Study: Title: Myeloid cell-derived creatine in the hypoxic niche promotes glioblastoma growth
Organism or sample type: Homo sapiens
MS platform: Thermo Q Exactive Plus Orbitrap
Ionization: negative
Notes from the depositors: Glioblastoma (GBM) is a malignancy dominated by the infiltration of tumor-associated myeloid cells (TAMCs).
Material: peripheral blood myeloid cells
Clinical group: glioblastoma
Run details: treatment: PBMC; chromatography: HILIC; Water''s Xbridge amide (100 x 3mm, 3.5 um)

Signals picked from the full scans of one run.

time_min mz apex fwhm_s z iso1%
13.65 96.974 8.8e4 6 - -
13.65 276.950 8.0e4 181 - -
13.65 119.172 7.6e4 16 - -
13.65 96.944 5.0e4 26 - -
13.65 145.087 3.6e4 68 - -
13.65 217.989 3.5e4 30 - -
13.65 395.904 3.4e4 22 - -
13.65 96.869 2.5e4 32 - -
13.65 72.009 2.3e4 52 - -
13.68 98.974 1.1e5 16 - -
13.68 91.031 5.6e4 32 - -
13.68 118.898 4.6e4 30 - -
13.68 132.030 3.2e4 71 - -
13.71 157.123 3.1e4 153 - -
13.71 262.954 3.1e4 38 - -
13.71 493.881 2.7e4 26 - -
13.75 237.989 2.8e5 38 - -
13.75 118.051 1.8e5 281 - -
13.75 275.945 5.2e4 24 - -
13.75 330.902 4.6e4 24 - -
13.75 373.922 4.1e4 24 - -
13.75 159.066 3.1e4 56 - -
13.75 167.024 3.0e4 18 - -
13.75 96.980 1.7e4 12 - -
13.78 252.924 1.3e5 77 - -
13.78 60.018 1.2e5 54 - -
13.78 149.995 5.8e4 97 - -
13.78 259.971 5.7e4 32 - -
13.78 357.948 5.7e4 20 - -
13.78 194.906 5.6e4 105 - -
13.78 159.965 3.1e4 38 - -
13.78 374.844 2.3e4 20 - -
13.78 99.009 2.0e4 26 - -
13.78 613.843 1.7e4 18 - -
13.82 98.974 8.6e4 54 - -
13.82 145.062 2.2e4 14 - -
13.82 82.954 1.5e4 14 - -
13.85 119.071 8.6e4 60 - -
13.85 222.015 7.6e4 40 - -
13.85 426.023 6.0e4 28 - -
13.85 248.024 3.5e4 54 - -
13.85 198.976 3.3e4 28 - -
13.85 194.030 3.2e4 28 - -
13.85 159.103 2.7e4 38 - -
13.85 119.947 2.4e4 14 - -
13.85 315.042 1.6e4 28 - -
13.88 293.486 4.8e4 26 - -
13.88 252.491 4.1e4 18 - -
13.88 82.030 3.2e4 54 - -
13.88 119.044 3.0e4 20 - -
13.92 111.009 1.0e5 91 - -
13.92 134.018 3.3e4 62 - -
13.92 100.985 2.4e4 56 - -
13.92 143.054 1.9e4 12 - -
13.92 123.902 1.6e4 20 - -
13.95 119.031 2.2e5 93 - -
13.95 256.237 4.9e4 93 - -
13.95 141.011 4.5e4 14 - -
13.95 144.030 3.8e4 20 - -
13.95 138.020 3.6e4 40 - -
13.98 442.018 6.9e4 26 - -
13.98 91.031 6.6e4 28 - -
13.98 119.050 3.3e4 24 - -
13.98 149.061 2.2e4 32 - -
14.02 115.051 1.9e4 34 - -
14.02 220.996 1.8e4 22 - -
14.05 130.051 1.3e5 58 - -
14.05 136.965 7.5e4 48 - -
14.05 173.009 4.1e4 73 - -
14.05 109.041 3.3e4 28 - -
14.05 196.037 3.2e4 46 - -
14.08 195.033 6.2e4 50 - -
14.08 290.861 3.3e4 145 - -
14.08 191.029 3.3e4 8 - -
14.08 270.935 2.3e4 16 - -
14.08 60.030 2.0e4 44 - -
14.08 155.053 1.6e4 12 - -
14.12 74.033 2.0e4 50 - -
14.12 125.043 1.9e4 26 - -
14.15 257.115 2.6e4 56 - -
14.15 130.059 2.5e4 34 - -
14.18 119.031 1.8e5 34 - -
14.18 170.902 7.4e4 215 - -
14.18 742.073 5.1e4 10 - -
14.18 141.011 3.9e4 28 - -
14.18 120.017 3.0e4 50 - -
14.18 314.981 2.3e4 30 - -
14.18 120.057 2.1e4 79 - -
14.18 138.056 1.7e4 10 - -
14.22 196.984 2.5e4 44 - -
14.25 141.023 3.6e4 24 - -
14.25 143.992 2.9e4 155 - -
14.25 120.020 2.6e4 56 - -
14.25 211.931 2.2e4 14 - -
14.29 71.014 7.0e4 151 - -
14.29 402.011 2.2e4 10 - -
14.32 96.960 2.6e4 40 - -
14.32 117.039 1.4e4 18 - -
14.35 132.030 2.2e4 26 - -
14.35 197.093 2.1e4 32 - -
